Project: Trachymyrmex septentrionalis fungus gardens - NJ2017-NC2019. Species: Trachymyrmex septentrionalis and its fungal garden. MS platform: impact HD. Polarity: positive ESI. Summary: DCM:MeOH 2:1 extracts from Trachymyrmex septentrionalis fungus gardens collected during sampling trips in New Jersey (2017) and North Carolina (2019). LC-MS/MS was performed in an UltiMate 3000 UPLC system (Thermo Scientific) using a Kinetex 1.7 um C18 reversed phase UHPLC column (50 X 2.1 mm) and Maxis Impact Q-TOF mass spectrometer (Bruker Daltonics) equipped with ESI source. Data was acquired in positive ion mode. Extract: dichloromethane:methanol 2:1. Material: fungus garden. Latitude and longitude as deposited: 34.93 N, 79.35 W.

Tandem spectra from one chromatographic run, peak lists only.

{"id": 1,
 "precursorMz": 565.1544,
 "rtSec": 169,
 "peak_mz": [295.0517, 307.0490, 325.0598, 337.0607, 349.0617, 355.0728, 367.0732, 379.0742, 380.0795, 397.0836, 409.0866, 410.0912, 421.0872, 427.0971, 433.0848, 445.0873, 451.0938, 457.1004, 481.1122, 493.1067, 511.1184, 529.1309],
 "abundance": [20.6, 20.4, 68.4, 43.0, 23.3, 36.4, 20.1, 100.0, 25.0, 38.8, 35.4, 17.3, 25.7, 22.0, 16.0, 15.6, 19.1, 16.4, 15.8, 28.9, 24.5, 20.6]}

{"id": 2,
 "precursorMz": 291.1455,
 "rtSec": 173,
 "peak_mz": [97.0728, 107.0594, 124.0134, 125.0708, 136.0146, 142.0397, 146.0782, 153.0196, 168.1189, 170.0381, 188.0163, 196.1143, 198.0367, 199.0444, 202.0331, 226.0333, 226.1432, 254.0315, 255.0342, 272.0423, 272.1488, 291.1441],
 "abundance": [7.1, 13.2, 11.3, 8.3, 13.1, 9.5, 7.1, 43.9, 10.6, 35.3, 14.2, 19.9, 28.6, 13.8, 9.4, 17.5, 19.2, 100.0, 26.1, 14.6, 18.7, 11.5]}

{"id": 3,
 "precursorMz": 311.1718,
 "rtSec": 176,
 "peak_mz": [105.0422, 109.0360, 119.0559, 120.0545, 123.0558, 131.0602, 135.0573, 145.0789, 147.0587, 151.0548, 157.0766, 161.0763, 162.0343, 173.0775, 185.0807, 207.0901, 251.1091, 265.1473, 291.1446, 309.1127, 309.1535, 311.1726],
 "abundance": [4.2, 4.3, 4.2, 12.4, 5.5, 5.6, 5.2, 7.6, 5.7, 5.0, 4.6, 5.0, 4.2, 4.5, 4.2, 4.6, 5.2, 4.9, 5.3, 4.8, 10.9, 100.0]}

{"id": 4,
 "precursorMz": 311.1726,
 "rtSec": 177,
 "peak_mz": [79.0233, 107.0593, 119.0597, 121.0378, 125.0357, 127.0509, 130.0541, 133.0770, 135.0569, 145.0783, 157.0773, 159.0960, 161.0741, 169.0804, 175.0908, 201.1092, 204.0878, 209.1110, 251.1174, 291.1444, 309.1544, 311.1727],
 "abundance": [7.7, 9.4, 12.2, 10.5, 6.6, 6.2, 6.1, 6.8, 10.6, 6.3, 8.6, 9.6, 6.4, 6.3, 7.2, 9.6, 6.8, 7.3, 6.4, 6.3, 21.3, 100.0]}

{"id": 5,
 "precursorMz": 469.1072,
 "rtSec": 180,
 "peak_mz": [118.0602, 251.1119, 297.0622, 319.0486, 320.0529, 323.0773, 327.0753, 349.0627, 350.0615, 351.0776, 373.0564, 379.0711, 401.0543, 415.0732, 431.0579, 433.0816, 434.0938, 451.0942, 452.0988, 467.2174, 467.2559, 469.1053],
 "abundance": [15.0, 5.0, 5.4, 17.1, 6.5, 5.6, 5.8, 12.9, 5.2, 6.5, 6.1, 25.5, 4.4, 6.2, 5.4, 9.6, 5.4, 58.8, 24.0, 13.6, 7.6, 100.0]}

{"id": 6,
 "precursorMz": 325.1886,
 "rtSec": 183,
 "peak_mz": [91.0254, 95.0551, 105.0404, 121.0734, 131.0614, 133.0759, 145.0797, 147.0943, 151.0527, 171.0935, 173.0755, 177.0692, 187.0912, 203.0905, 217.1029, 237.0920, 247.0752, 251.1103, 263.1135, 323.1378, 323.1747, 325.1903],
 "abundance": [9.7, 10.5, 6.7, 8.9, 6.3, 8.7, 12.5, 9.8, 7.1, 5.7, 7.3, 8.6, 6.6, 6.1, 6.2, 8.5, 5.8, 6.3, 6.8, 15.8, 7.2, 100.0]}

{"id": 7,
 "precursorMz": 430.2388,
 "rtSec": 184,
 "peak_mz": [81.0396, 84.0500, 93.0404, 99.0155, 102.0635, 109.0395, 115.0130, 123.0904, 147.0956, 159.0440, 160.0462, 176.0725, 216.1066, 217.1088, 242.1232, 430.2380],
 "abundance": [5.0, 2.6, 2.5, 6.6, 6.7, 2.3, 15.2, 18.7, 3.5, 28.4, 5.3, 4.7, 100.0, 7.2, 4.3, 9.6]}

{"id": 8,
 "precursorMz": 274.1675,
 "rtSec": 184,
 "peak_mz": [105.0422, 109.0727, 117.0441, 119.0596, 131.0607, 144.0630, 145.0420, 153.0681, 158.0499, 159.0947, 160.0905, 170.0648, 172.0928, 173.0995, 259.1440, 272.1564, 274.1674],
 "abundance": [1.2, 1.1, 1.2, 1.5, 1.4, 1.2, 1.1, 1.1, 1.1, 1.6, 2.0, 1.2, 12.4, 4.7, 1.5, 1.7, 100.0]}

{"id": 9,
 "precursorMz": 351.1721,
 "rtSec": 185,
 "peak_mz": [145.0786, 147.0574, 179.0876, 199.1315, 211.1301, 213.1108, 215.1274, 217.1413, 231.1239, 245.1389, 251.1664, 269.1768, 277.1313, 287.1882, 288.1936, 291.1457, 297.1727, 315.1849, 316.1863, 333.1959, 334.1995, 351.1725],
 "abundance": [16.0, 14.9, 21.5, 15.3, 14.2, 16.4, 27.2, 13.0, 23.0, 18.5, 20.1, 65.1, 23.2, 68.3, 24.1, 13.8, 15.8, 100.0, 32.0, 94.2, 24.0, 42.0]}

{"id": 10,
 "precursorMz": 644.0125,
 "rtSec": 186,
 "peak_mz": [125.0702, 167.0859, 207.0813, 208.0874, 305.0880, 305.1210, 307.1432, 309.1589, 321.1208, 333.1216, 334.1257, 335.1316, 337.1476, 339.1696, 345.1560, 349.1497, 355.1603, 367.1742, 386.1570, 602.0232, 644.0122],
 "abundance": [4.1, 8.5, 74.5, 6.8, 4.8, 13.1, 7.9, 4.9, 4.6, 100.0, 12.2, 8.3, 7.8, 4.4, 4.4, 5.2, 5.8, 4.4, 4.1, 8.9, 9.3]}

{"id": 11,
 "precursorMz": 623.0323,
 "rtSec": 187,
 "peak_mz": [289.9312, 331.9443, 333.9393, 351.9512, 353.9478, 393.9639, 413.9714, 415.9666, 455.9834, 457.9769, 475.9896, 477.9848, 540.0041, 541.0059, 558.0164, 623.0322],
 "abundance": [6.1, 9.8, 3.7, 7.3, 4.3, 18.8, 10.6, 13.0, 17.4, 5.3, 18.5, 33.2, 91.1, 9.6, 24.9, 100.0]}

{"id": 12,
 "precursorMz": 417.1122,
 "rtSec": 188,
 "peak_mz": [137.0369, 227.0448, 245.0536, 263.0681, 267.0565, 285.0611, 297.0644, 298.0653, 311.0821, 323.0823, 324.0881, 325.0946, 327.0779, 335.0829, 336.0872, 339.0807, 351.0778, 353.0900, 363.0792, 364.0830, 381.0864, 382.0939],
 "abundance": [9.8, 18.0, 31.3, 33.3, 11.2, 8.9, 100.0, 25.3, 20.2, 20.5, 9.7, 10.4, 35.4, 20.3, 10.7, 18.8, 18.1, 13.6, 43.9, 11.8, 38.6, 9.9]}

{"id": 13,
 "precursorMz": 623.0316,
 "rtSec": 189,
 "peak_mz": [125.9666, 289.9312, 290.9156, 291.9274, 331.9432, 333.9395, 351.9515, 353.9474, 373.9570, 393.9647, 395.9612, 413.9712, 415.9666, 455.9833, 457.9779, 475.9904, 477.9846, 478.9859, 540.0037, 541.0084, 558.0160, 623.0322],
 "abundance": [4.9, 6.5, 4.9, 4.4, 10.7, 4.3, 8.6, 4.8, 5.3, 22.1, 4.8, 14.9, 15.6, 19.3, 5.8, 22.3, 39.9, 4.1, 97.4, 10.7, 30.9, 100.0]}

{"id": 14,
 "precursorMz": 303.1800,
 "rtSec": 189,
 "peak_mz": [91.0250, 93.0389, 96.0514, 105.0424, 119.0222, 121.0757, 131.0611, 133.0767, 135.0925, 138.1038, 139.1065, 143.0610, 147.0207, 147.0947, 148.0238, 156.1169, 157.1175, 210.1301, 227.0461, 245.0525, 260.1863, 286.1996],
 "abundance": [6.4, 6.7, 6.5, 6.2, 17.4, 6.3, 9.2, 5.5, 6.1, 53.4, 7.9, 5.5, 100.0, 6.9, 9.9, 38.7, 7.1, 5.8, 5.8, 7.1, 10.9, 10.4]}

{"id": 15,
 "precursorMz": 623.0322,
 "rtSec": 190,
 "peak_mz": [269.9238, 287.9361, 289.9321, 290.9167, 291.9281, 331.9452, 333.9393, 351.9524, 353.9452, 373.9577, 393.9641, 413.9711, 415.9666, 455.9834, 457.9789, 475.9908, 477.9859, 478.9891, 540.0049, 541.0065, 558.0156, 623.0319],
 "abundance": [4.5, 5.1, 6.9, 4.4, 4.3, 11.5, 3.8, 9.6, 5.7, 4.7, 22.6, 15.1, 13.4, 19.9, 7.5, 20.3, 35.5, 4.0, 92.2, 9.8, 31.4, 100.0]}

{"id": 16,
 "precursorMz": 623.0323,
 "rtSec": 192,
 "peak_mz": [125.9659, 269.9253, 287.9351, 289.9314, 290.9163, 291.9277, 331.9452, 351.9522, 353.9456, 373.9576, 393.9636, 395.9601, 413.9717, 415.9669, 455.9831, 457.9796, 475.9893, 477.9867, 540.0040, 541.0081, 558.0160, 623.0314],
 "abundance": [4.0, 4.8, 3.9, 7.2, 5.2, 3.7, 10.8, 8.4, 4.0, 5.2, 21.8, 4.3, 12.6, 12.9, 19.6, 6.2, 19.7, 36.9, 94.1, 10.8, 29.0, 100.0]}

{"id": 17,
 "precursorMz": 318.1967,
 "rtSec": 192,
 "peak_mz": [147.0931, 159.0946, 160.0913, 171.0600, 171.0956, 175.0888, 183.0977, 186.1081, 198.1100, 199.0937, 199.1157, 211.0937, 211.1261, 212.1270, 229.1044, 254.1772, 255.1824, 256.1916, 282.1734, 300.1850, 301.1879, 318.1946],
 "abundance": [5.9, 7.3, 10.0, 7.1, 5.9, 6.0, 5.7, 8.9, 8.6, 5.1, 5.1, 9.0, 5.7, 10.6, 8.7, 77.6, 15.6, 9.1, 5.2, 100.0, 14.2, 17.7]}

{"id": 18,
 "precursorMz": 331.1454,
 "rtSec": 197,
 "peak_mz": [121.0756, 147.0594, 159.0590, 173.0412, 183.0617, 187.0558, 197.0772, 199.0570, 199.0913, 207.0993, 209.0782, 210.0829, 213.0749, 223.0964, 224.1032, 225.0749, 225.1109, 238.0857, 249.1156, 249.1481, 267.1251, 268.1281],
 "abundance": [7.8, 7.8, 9.9, 10.1, 11.7, 36.8, 10.8, 8.2, 7.7, 11.9, 11.2, 7.9, 8.1, 8.2, 17.2, 10.9, 48.4, 11.4, 10.5, 9.0, 100.0, 16.6]}

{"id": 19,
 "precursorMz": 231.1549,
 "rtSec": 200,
 "peak_mz": [71.0158, 79.0226, 80.0180, 81.0385, 82.0326, 85.0088, 91.0243, 95.0562, 97.0105, 97.0357, 105.0415, 117.0445, 128.1188, 131.0622, 138.1036, 139.0873, 156.1160, 157.1172, 159.0932, 170.1317, 171.1177, 231.1531],
 "abundance": [5.6, 19.0, 7.9, 6.8, 20.1, 48.7, 6.6, 17.2, 7.5, 7.7, 15.2, 12.7, 100.0, 5.9, 9.8, 8.4, 67.9, 5.4, 8.2, 5.6, 41.8, 9.0]}

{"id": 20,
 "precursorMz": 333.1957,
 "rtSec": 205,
 "peak_mz": [93.0405, 95.0562, 107.0581, 119.0589, 121.0755, 123.0545, 133.0771, 147.0566, 147.0955, 157.0800, 159.0949, 161.0761, 171.0576, 171.0952, 173.1141, 185.1120, 187.0562, 189.1091, 199.1314, 209.1143, 241.1815, 269.1757],
 "abundance": [56.9, 67.6, 51.1, 62.0, 71.3, 63.9, 100.0, 63.1, 62.0, 74.2, 84.1, 47.1, 56.4, 75.8, 51.3, 63.3, 53.7, 53.5, 75.5, 46.8, 50.3, 63.6]}

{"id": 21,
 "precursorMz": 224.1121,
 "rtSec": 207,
 "peak_mz": [79.0224, 91.0246, 93.0038, 93.0407, 94.0434, 95.0201, 95.0569, 103.0253, 105.0418, 106.0464, 107.0222, 107.0578, 115.0282, 116.0355, 119.0590, 121.0391, 121.0754, 129.0455, 131.0607, 132.0644, 149.0733, 150.0762],
 "abundance": [12.3, 24.2, 11.5, 31.9, 3.5, 5.6, 6.3, 2.9, 36.8, 2.8, 6.9, 2.9, 2.6, 7.1, 5.6, 6.0, 28.9, 6.7, 47.4, 2.6, 100.0, 5.4]}

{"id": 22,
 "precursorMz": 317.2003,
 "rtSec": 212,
 "peak_mz": [105.0424, 107.0583, 131.0618, 133.0773, 143.0618, 145.0781, 147.0934, 149.0735, 157.0786, 159.0947, 171.0977, 175.0921, 195.0986, 197.1143, 209.1136, 237.1484, 253.1786, 254.1518, 269.1777, 271.1913, 315.1855, 317.2006],
 "abundance": [24.2, 18.2, 24.9, 22.6, 17.2, 94.4, 22.4, 38.3, 17.2, 26.8, 17.0, 21.2, 18.8, 18.8, 20.2, 20.3, 15.5, 22.9, 21.9, 48.4, 50.8, 100.0]}

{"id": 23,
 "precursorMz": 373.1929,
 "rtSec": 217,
 "peak_mz": [109.0734, 121.0753, 147.0573, 171.0579, 173.0784, 183.0972, 187.0901, 197.0762, 199.0959, 211.0956, 212.0991, 225.1111, 251.1654, 267.1612, 268.1647, 269.1765, 297.1732, 313.1680, 355.1788, 357.1644, 371.1745, 373.1913],
 "abundance": [3.6, 2.8, 8.9, 3.1, 5.5, 3.4, 4.5, 3.1, 3.9, 21.5, 4.0, 4.7, 3.4, 36.7, 5.9, 3.0, 5.2, 6.9, 2.8, 2.7, 10.4, 100.0]}

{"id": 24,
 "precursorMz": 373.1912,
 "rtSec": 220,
 "peak_mz": [109.0740, 123.0187, 133.0772, 140.1192, 147.0578, 147.0930, 149.1104, 159.0935, 177.1069, 193.1060, 195.1004, 209.1144, 241.1753, 267.1601, 276.2189, 294.2316, 353.1654, 355.1819, 357.1944, 371.1374, 371.1888, 373.1911],
 "abundance": [3.1, 3.9, 4.1, 3.3, 4.1, 2.6, 3.2, 3.1, 3.7, 4.0, 2.5, 6.0, 2.8, 8.4, 3.3, 8.7, 4.3, 5.7, 10.2, 2.5, 24.2, 100.0]}

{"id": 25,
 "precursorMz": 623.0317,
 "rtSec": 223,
 "peak_mz": [125.9659, 287.9350, 289.9325, 290.9155, 311.9366, 329.9505, 331.9438, 351.9507, 353.9477, 393.9640, 395.9598, 413.9716, 415.9666, 455.9825, 457.9796, 475.9900, 477.9856, 478.9839, 540.0040, 541.0076, 558.0146, 623.0316],
 "abundance": [4.1, 4.0, 6.1, 4.0, 3.7, 4.1, 10.7, 9.0, 5.7, 20.0, 4.0, 12.8, 11.5, 19.8, 6.1, 20.0, 36.7, 4.3, 90.9, 8.9, 28.4, 100.0]}

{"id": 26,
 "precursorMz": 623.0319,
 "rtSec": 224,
 "peak_mz": [269.9236, 287.9372, 289.9310, 290.9170, 331.9442, 333.9380, 351.9511, 353.9472, 373.9555, 393.9646, 395.9622, 413.9705, 415.9664, 455.9827, 457.9772, 475.9898, 477.9857, 478.9865, 540.0042, 541.0064, 558.0151, 623.0316],
 "abundance": [4.8, 4.2, 5.3, 4.2, 13.7, 4.1, 8.9, 5.0, 4.1, 22.8, 3.8, 13.6, 12.8, 19.3, 5.1, 22.1, 36.2, 3.9, 94.1, 8.7, 33.1, 100.0]}

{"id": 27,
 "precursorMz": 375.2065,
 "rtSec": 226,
 "peak_mz": [145.0777, 147.0581, 149.0735, 171.0614, 189.1092, 213.1106, 227.1258, 228.0872, 237.1129, 255.1245, 269.1770, 270.1807, 313.1712, 314.1725, 315.1865, 343.1814, 355.1796, 356.1813, 357.1965, 358.1948, 373.1912, 375.2084],
 "abundance": [5.4, 5.8, 13.5, 12.6, 7.7, 9.2, 18.6, 6.7, 5.5, 8.8, 46.0, 9.2, 33.5, 6.1, 18.4, 5.5, 6.0, 5.8, 17.9, 5.4, 100.0, 24.0]}

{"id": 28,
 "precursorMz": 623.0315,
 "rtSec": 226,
 "peak_mz": [269.9238, 289.9320, 290.9173, 291.9268, 329.9471, 331.9445, 351.9516, 353.9481, 373.9584, 393.9637, 395.9623, 413.9702, 415.9666, 455.9834, 457.9797, 475.9901, 477.9859, 478.9850, 540.0042, 541.0077, 558.0153, 623.0314],
 "abundance": [4.1, 7.1, 3.7, 4.3, 4.1, 12.5, 10.2, 4.2, 4.0, 21.3, 4.1, 12.4, 12.5, 19.2, 6.1, 21.1, 33.7, 4.6, 93.0, 11.2, 30.2, 100.0]}

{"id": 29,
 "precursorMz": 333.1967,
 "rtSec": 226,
 "peak_mz": [105.0420, 107.0217, 109.0718, 119.0600, 121.0377, 121.0749, 133.0401, 133.0770, 147.0580, 147.0944, 159.0597, 159.0963, 161.1106, 171.0953, 189.1093, 213.1456, 229.1429, 269.1785, 287.1886, 315.0400, 331.0727, 333.1960],
 "abundance": [27.8, 30.1, 24.1, 20.1, 19.0, 18.3, 20.0, 22.2, 100.0, 23.2, 29.2, 22.8, 36.9, 28.5, 30.1, 24.2, 26.8, 26.3, 26.3, 43.3, 47.2, 21.6]}

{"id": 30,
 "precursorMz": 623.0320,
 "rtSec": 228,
 "peak_mz": [125.9661, 269.9231, 289.9316, 290.9166, 331.9448, 333.9404, 351.9510, 353.9475, 373.9576, 393.9637, 395.9590, 413.9706, 415.9671, 455.9838, 457.9782, 475.9898, 477.9855, 540.0042, 541.0052, 558.0153, 559.0171, 623.0320],
 "abundance": [4.3, 4.5, 6.0, 4.1, 12.2, 3.6, 7.0, 3.7, 4.8, 19.1, 3.8, 15.0, 11.7, 16.8, 5.3, 20.1, 37.9, 88.9, 8.9, 30.6, 3.7, 100.0]}

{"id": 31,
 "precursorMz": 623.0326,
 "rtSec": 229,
 "peak_mz": [125.9669, 289.9317, 290.9154, 329.9509, 331.9434, 333.9411, 351.9530, 352.9362, 353.9470, 373.9569, 393.9641, 395.9611, 413.9707, 415.9664, 455.9847, 457.9786, 475.9901, 477.9862, 540.0048, 541.0074, 558.0149, 623.0316],
 "abundance": [4.7, 7.1, 4.2, 4.4, 11.5, 3.9, 8.4, 3.9, 4.7, 4.1, 22.3, 3.9, 13.2, 12.1, 16.5, 5.1, 19.7, 35.0, 87.3, 9.8, 28.4, 100.0]}

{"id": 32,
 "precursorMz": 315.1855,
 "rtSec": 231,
 "peak_mz": [129.0453, 143.0631, 145.0425, 145.0781, 147.0582, 155.0630, 157.0426, 163.0904, 171.0603, 181.0818, 189.0725, 195.0984, 201.0740, 209.1158, 211.1319, 215.0904, 227.1274, 236.1405, 251.1649, 269.1772, 297.1731, 315.1852],
 "abundance": [15.4, 23.9, 18.1, 51.5, 29.3, 15.3, 14.6, 16.1, 43.2, 15.6, 100.0, 51.7, 18.4, 25.3, 15.4, 16.5, 16.0, 13.3, 38.7, 36.6, 15.9, 46.9]}

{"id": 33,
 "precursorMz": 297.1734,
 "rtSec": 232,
 "peak_mz": [119.0591, 131.0613, 143.0629, 145.0783, 146.0823, 155.0633, 157.0790, 169.0797, 171.0960, 179.0669, 181.0814, 183.0978, 195.0989, 196.1044, 209.1154, 221.1177, 236.1413, 237.1471, 251.1646, 253.1449, 282.1501, 297.1727],
 "abundance": [15.6, 24.5, 12.7, 100.0, 15.0, 28.8, 14.5, 18.0, 11.5, 10.2, 26.0, 13.3, 72.6, 20.0, 37.2, 16.1, 49.0, 28.1, 30.3, 13.6, 23.7, 31.4]}

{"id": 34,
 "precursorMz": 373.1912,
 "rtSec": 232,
 "peak_mz": [81.0374, 95.0593, 105.0423, 109.0745, 121.0747, 143.0612, 147.0574, 159.0958, 175.0900, 197.1151, 207.0514, 229.1429, 251.1660, 269.1765, 297.1728, 298.1769, 315.1470, 355.1786, 356.1713, 357.1937, 371.1740, 373.1916],
 "abundance": [1.6, 1.5, 2.1, 2.6, 2.9, 1.7, 1.5, 2.3, 1.9, 3.1, 1.7, 1.6, 2.3, 3.1, 2.9, 1.5, 1.8, 3.7, 1.8, 8.7, 13.3, 100.0]}

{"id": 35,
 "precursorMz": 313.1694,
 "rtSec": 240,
 "peak_mz": [131.0605, 143.0625, 145.0414, 145.0775, 149.0733, 155.0641, 157.0790, 159.0589, 160.0618, 169.0799, 183.0969, 185.0766, 195.0987, 197.0787, 209.1162, 211.0945, 213.1112, 251.1647, 252.1362, 267.1598, 269.1759, 313.1712],
 "abundance": [14.4, 5.8, 8.3, 5.4, 6.0, 5.2, 11.2, 100.0, 8.6, 5.6, 6.0, 27.6, 15.4, 8.0, 6.2, 13.2, 5.1, 12.2, 15.7, 7.7, 10.5, 31.5]}

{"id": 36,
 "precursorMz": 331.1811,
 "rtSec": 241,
 "peak_mz": [109.0741, 143.0621, 145.0417, 147.0574, 157.0430, 157.0792, 159.0593, 161.0749, 171.0597, 188.0641, 203.0890, 204.0930, 209.1141, 215.0903, 227.1281, 229.1070, 267.1618, 285.1718, 287.1885, 313.1690, 315.1851, 331.1803],
 "abundance": [6.4, 5.2, 13.2, 8.4, 8.1, 7.5, 16.6, 8.9, 20.3, 8.5, 100.0, 11.9, 5.2, 16.1, 8.2, 10.4, 9.8, 6.1, 5.0, 8.1, 7.8, 21.7]}

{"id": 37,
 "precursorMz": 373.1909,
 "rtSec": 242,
 "peak_mz": [93.0400, 107.0575, 109.0357, 131.0650, 133.0747, 135.0566, 143.0638, 145.0768, 147.0567, 147.0931, 159.0965, 171.0978, 197.1178, 209.1122, 253.1788, 285.1774, 313.1711, 353.2359, 355.1852, 357.1981, 371.1751, 373.1907],
 "abundance": [4.2, 3.5, 2.5, 2.1, 2.5, 2.7, 2.4, 2.3, 3.9, 3.3, 4.6, 3.1, 2.4, 2.2, 2.8, 2.2, 2.4, 2.2, 5.4, 4.3, 11.3, 100.0]}

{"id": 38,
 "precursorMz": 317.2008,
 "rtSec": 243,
 "peak_mz": [131.0612, 145.0420, 145.0781, 149.0735, 157.0435, 159.0595, 159.0961, 171.0601, 171.0965, 173.0396, 187.0563, 188.0602, 199.0575, 203.0895, 209.1152, 213.0740, 214.0774, 227.1274, 253.1804, 269.1412, 315.1479, 317.1993],
 "abundance": [3.2, 5.3, 2.6, 5.6, 9.6, 6.0, 2.9, 10.2, 2.9, 2.6, 100.0, 13.2, 15.5, 2.8, 4.6, 24.1, 3.9, 7.5, 2.9, 4.3, 4.8, 3.9]}

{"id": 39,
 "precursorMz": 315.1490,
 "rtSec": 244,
 "peak_mz": [145.0419, 149.0740, 155.0638, 157.0430, 159.0588, 163.0904, 171.0600, 175.0914, 187.0565, 188.0595, 197.1145, 199.0569, 209.1149, 211.1302, 213.0743, 214.0775, 215.1259, 227.1276, 253.1813, 269.1408, 271.1926, 315.1484],
 "abundance": [4.3, 15.7, 4.5, 9.7, 5.2, 3.7, 10.6, 4.2, 100.0, 10.9, 7.7, 16.2, 3.9, 4.6, 24.5, 3.2, 3.5, 5.1, 9.6, 5.1, 7.6, 4.4]}

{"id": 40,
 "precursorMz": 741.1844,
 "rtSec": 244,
 "peak_mz": [119.0233, 147.0213, 148.0248, 165.0335, 287.0434, 288.0460, 373.1910, 389.1875],
 "abundance": [5.2, 100.0, 11.4, 4.6, 27.2, 4.4, 2.2, 2.1]}

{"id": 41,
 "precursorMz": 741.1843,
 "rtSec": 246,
 "peak_mz": [119.0233, 147.0214, 148.0245, 165.0329, 287.0433, 288.0476, 373.1903, 389.1860],
 "abundance": [4.4, 100.0, 10.3, 4.1, 26.9, 5.3, 5.2, 8.2]}

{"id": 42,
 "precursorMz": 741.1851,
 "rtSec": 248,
 "peak_mz": [119.0229, 147.0212, 148.0242, 187.1326, 203.1622, 287.0439, 288.0459, 371.1760, 373.1915, 375.2092, 377.1837, 387.1683, 389.1855, 390.1892, 391.2013, 405.2191, 405.3415, 423.3556, 424.3589, 441.3667, 442.3709, 459.3761],
 "abundance": [6.4, 100.0, 9.6, 3.1, 3.2, 35.5, 7.0, 6.7, 10.0, 3.8, 3.7, 3.2, 22.6, 5.0, 4.8, 3.3, 3.4, 7.8, 3.5, 17.1, 5.5, 6.9]}

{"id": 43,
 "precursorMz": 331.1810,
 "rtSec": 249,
 "peak_mz": [105.0421, 109.0740, 133.0773, 135.0557, 147.0572, 163.0538, 173.1122, 187.0559, 187.0938, 197.1128, 203.0894, 213.1115, 215.0904, 225.1112, 229.1071, 243.1233, 251.1652, 269.1768, 285.1736, 287.1879, 315.1869, 331.1806],
 "abundance": [13.6, 14.8, 27.0, 35.5, 39.0, 15.9, 17.9, 26.5, 19.4, 14.9, 100.0, 14.7, 24.7, 13.8, 26.3, 16.7, 14.4, 17.3, 15.1, 16.3, 25.4, 82.6]}

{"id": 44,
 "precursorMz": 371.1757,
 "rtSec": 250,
 "peak_mz": [109.0389, 119.0571, 121.0766, 145.0792, 147.0910, 149.0747, 161.1099, 171.0964, 180.1182, 187.0518, 212.1467, 215.0884, 247.9154, 270.1828, 289.2042, 339.1455, 345.1591, 346.1619, 355.1840, 369.1599, 369.1967, 371.1752],
 "abundance": [6.4, 6.4, 7.7, 9.4, 8.2, 7.4, 7.6, 9.3, 8.4, 7.1, 7.6, 8.2, 6.1, 7.9, 6.3, 12.6, 11.9, 6.7, 13.2, 10.2, 7.3, 100.0]}

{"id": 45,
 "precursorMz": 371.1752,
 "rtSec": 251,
 "peak_mz": [93.0387, 107.0577, 121.0770, 123.0563, 133.0791, 135.0903, 145.0794, 159.0929, 167.0871, 169.0814, 171.0964, 189.0670, 212.1478, 217.1040, 235.0794, 273.1019, 288.1920, 327.1828, 329.1989, 339.1460, 355.1762, 371.1738],
 "abundance": [7.0, 9.6, 7.9, 11.7, 8.3, 7.8, 9.7, 7.4, 9.0, 11.0, 9.4, 7.2, 17.4, 7.0, 16.0, 7.3, 12.7, 13.0, 8.2, 9.9, 23.7, 100.0]}

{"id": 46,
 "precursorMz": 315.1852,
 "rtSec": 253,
 "peak_mz": [119.0592, 131.0612, 143.0639, 145.0778, 147.0578, 147.0930, 149.0730, 157.0791, 161.0757, 163.0900, 171.0966, 173.1126, 185.1130, 187.0924, 197.1153, 209.1147, 213.1104, 251.1645, 253.1800, 269.1762, 271.1908, 315.1845],
 "abundance": [25.9, 31.2, 19.4, 25.2, 100.0, 19.0, 32.3, 20.6, 34.1, 17.4, 19.2, 19.0, 22.3, 20.4, 23.4, 19.3, 18.5, 16.1, 21.7, 38.9, 16.7, 63.7]}

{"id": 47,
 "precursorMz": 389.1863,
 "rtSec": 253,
 "peak_mz": [105.0410, 107.0236, 109.0738, 123.0901, 133.0764, 147.0598, 151.0532, 217.1064, 235.0797, 245.1374, 253.1802, 299.1131, 301.1315, 327.1815, 329.1276, 343.1780, 357.1583, 371.1786, 373.1896, 387.1673, 387.2062, 389.1868],
 "abundance": [8.6, 7.0, 7.4, 5.7, 6.4, 7.6, 8.3, 5.7, 10.4, 6.2, 6.1, 8.4, 10.0, 6.6, 7.5, 15.4, 5.8, 13.2, 8.1, 8.9, 15.2, 100.0]}

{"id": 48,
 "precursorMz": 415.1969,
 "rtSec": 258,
 "peak_mz": [105.0409, 107.0240, 109.0751, 118.0600, 147.0934, 157.0778, 159.0942, 173.0737, 185.1110, 215.0871, 253.1807, 257.1785, 357.1939, 358.2076, 359.2110, 371.1332, 372.1375, 373.1881, 374.1918, 381.1968, 389.2129, 415.1965],
 "abundance": [2.6, 1.7, 2.0, 3.6, 3.1, 2.3, 1.9, 2.0, 1.8, 3.4, 1.8, 2.3, 2.0, 1.8, 2.2, 12.1, 6.0, 4.9, 3.4, 3.8, 1.8, 100.0]}

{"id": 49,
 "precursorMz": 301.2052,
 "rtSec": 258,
 "peak_mz": [133.0779, 143.0631, 145.0780, 147.0940, 155.0627, 159.0959, 169.0803, 171.0962, 182.0896, 183.0951, 195.1006, 196.1061, 197.1143, 198.1174, 199.1278, 210.1232, 211.1308, 212.1324, 253.1812, 254.1844, 255.1936, 301.2063],
 "abundance": [6.4, 5.5, 4.7, 6.8, 8.7, 4.7, 8.1, 8.5, 9.9, 5.8, 7.0, 5.1, 100.0, 12.9, 5.0, 8.5, 19.0, 4.2, 79.2, 18.5, 5.5, 4.3]}

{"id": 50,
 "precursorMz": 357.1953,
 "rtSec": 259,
 "peak_mz": [119.0588, 131.0628, 133.0771, 149.0703, 155.0624, 159.0950, 173.1105, 197.1125, 211.1299, 223.1336, 229.0716, 243.1934, 253.1804, 254.1866, 299.1870, 323.1848, 328.0494, 329.0144, 339.1893, 341.1990, 355.1779, 357.1951],
 "abundance": [1.5, 1.7, 1.6, 2.8, 4.2, 3.2, 1.6, 2.9, 9.4, 1.3, 1.3, 1.5, 16.1, 2.2, 2.8, 3.4, 2.2, 2.3, 1.6, 2.2, 5.9, 100.0]}

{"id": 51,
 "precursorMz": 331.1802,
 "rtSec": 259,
 "peak_mz": [105.0424, 109.0740, 117.0442, 121.0386, 121.0752, 131.0243, 131.0614, 133.0770, 143.0621, 145.0781, 147.0944, 157.0792, 159.0946, 163.0540, 169.0800, 171.0957, 183.0969, 239.1646, 269.1781, 285.1729, 287.1891, 331.1813],
 "abundance": [28.3, 40.4, 25.6, 30.6, 26.7, 64.2, 24.8, 97.8, 42.9, 26.0, 24.5, 45.9, 31.9, 94.0, 24.1, 28.4, 28.8, 24.0, 49.1, 32.3, 25.2, 100.0]}

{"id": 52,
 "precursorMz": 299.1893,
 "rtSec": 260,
 "peak_mz": [133.0763, 143.0619, 145.0776, 155.0632, 156.0706, 157.0792, 169.0807, 171.0959, 182.0879, 183.0971, 195.0991, 196.1056, 197.1143, 198.1189, 199.1272, 209.1143, 210.1230, 211.1307, 223.1325, 243.1213, 253.1809, 254.1845],
 "abundance": [4.2, 2.9, 5.3, 10.7, 2.9, 4.2, 10.2, 5.3, 10.1, 10.1, 7.3, 4.0, 100.0, 15.5, 4.4, 6.0, 11.7, 25.4, 4.8, 5.1, 96.8, 14.0]}

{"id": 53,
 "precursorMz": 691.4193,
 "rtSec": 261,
 "peak_mz": [355.1801, 357.1956, 358.1988, 359.2048, 375.2056, 376.2097],
 "abundance": [3.1, 100.0, 23.5, 4.5, 12.3, 3.4]}

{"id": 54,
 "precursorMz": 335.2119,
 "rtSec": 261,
 "peak_mz": [93.0405, 105.0418, 119.0593, 121.0755, 131.0613, 133.0768, 135.0931, 145.0781, 147.0939, 149.0723, 159.0952, 161.1111, 163.0905, 173.1120, 181.1030, 197.1153, 199.1310, 201.1453, 243.1963, 253.1813, 271.1931, 335.2088],
 "abundance": [26.7, 26.5, 57.8, 100.0, 21.1, 45.8, 31.4, 53.4, 77.7, 27.4, 60.1, 37.4, 48.3, 33.0, 23.6, 35.9, 23.3, 75.7, 25.5, 46.4, 70.7, 28.8]}

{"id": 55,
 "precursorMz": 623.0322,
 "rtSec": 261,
 "peak_mz": [125.9661, 269.9239, 289.9323, 290.9151, 331.9447, 351.9505, 353.9473, 393.9643, 413.9700, 415.9665, 455.9836, 457.9796, 475.9901, 477.9848, 540.0037, 541.0082, 558.0159, 623.0318],
 "abundance": [3.7, 3.5, 5.3, 3.8, 9.4, 7.6, 4.4, 19.8, 13.5, 11.0, 18.2, 4.9, 18.5, 34.7, 90.7, 9.1, 28.1, 100.0]}

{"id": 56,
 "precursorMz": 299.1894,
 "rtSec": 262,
 "peak_mz": [105.0420, 119.0593, 121.0751, 130.0524, 131.0603, 143.0625, 145.0781, 146.0818, 147.0936, 157.0789, 159.0953, 169.0800, 171.0966, 183.0972, 185.1126, 197.1145, 211.1308, 238.1562, 253.1811, 284.1660, 299.1894],
 "abundance": [2.5, 2.8, 3.0, 3.5, 6.7, 3.1, 100.0, 10.8, 6.0, 2.4, 3.4, 7.3, 4.3, 3.0, 3.1, 7.9, 3.2, 2.5, 3.6, 6.8, 42.6]}

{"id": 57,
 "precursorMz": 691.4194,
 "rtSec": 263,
 "peak_mz": [327.1848, 355.1790, 357.1956, 358.1996, 359.2067, 371.1759, 372.1797, 373.1909, 375.2070, 379.1777],
 "abundance": [2.5, 7.1, 100.0, 25.3, 6.5, 2.6, 2.1, 11.7, 8.5, 2.7]}

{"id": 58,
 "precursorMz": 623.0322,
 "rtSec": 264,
 "peak_mz": [125.9661, 287.9343, 289.9313, 291.9267, 331.9446, 333.9402, 351.9514, 353.9454, 393.9637, 395.9604, 413.9715, 415.9657, 455.9829, 457.9793, 475.9904, 477.9860, 540.0039, 541.0057, 558.0157, 623.0319],
 "abundance": [3.5, 3.7, 4.9, 3.7, 11.8, 3.7, 7.3, 3.5, 18.5, 3.9, 12.7, 11.0, 16.1, 4.9, 18.3, 34.4, 91.1, 10.2, 30.7, 100.0]}

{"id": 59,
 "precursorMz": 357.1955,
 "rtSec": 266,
 "peak_mz": [93.0401, 107.0592, 119.0601, 131.0618, 133.0786, 143.0642, 145.0398, 145.0806, 147.0560, 147.0954, 155.0636, 157.0766, 159.0579, 169.0796, 177.0707, 184.0666, 189.0716, 197.1133, 253.1796, 313.1999, 355.1768, 357.1947],
 "abundance": [1.7, 2.0, 2.2, 1.4, 2.0, 1.4, 1.9, 3.1, 1.5, 1.3, 1.5, 1.5, 3.0, 1.8, 1.8, 1.7, 1.7, 1.3, 5.5, 1.8, 5.0, 100.0]}

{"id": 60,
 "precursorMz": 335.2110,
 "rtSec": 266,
 "peak_mz": [105.0417, 119.0598, 121.0749, 131.0615, 133.0769, 145.0787, 147.0949, 149.0743, 157.0798, 159.0951, 171.0961, 173.1134, 187.1285, 197.1151, 201.1461, 215.1259, 243.1955, 253.1806, 271.1921, 317.2019, 333.1932, 335.2098],
 "abundance": [26.6, 43.4, 31.8, 36.6, 27.9, 51.6, 39.7, 29.8, 34.7, 36.9, 29.9, 70.1, 36.3, 32.7, 25.1, 30.2, 49.0, 37.6, 100.0, 34.0, 33.0, 40.6]}
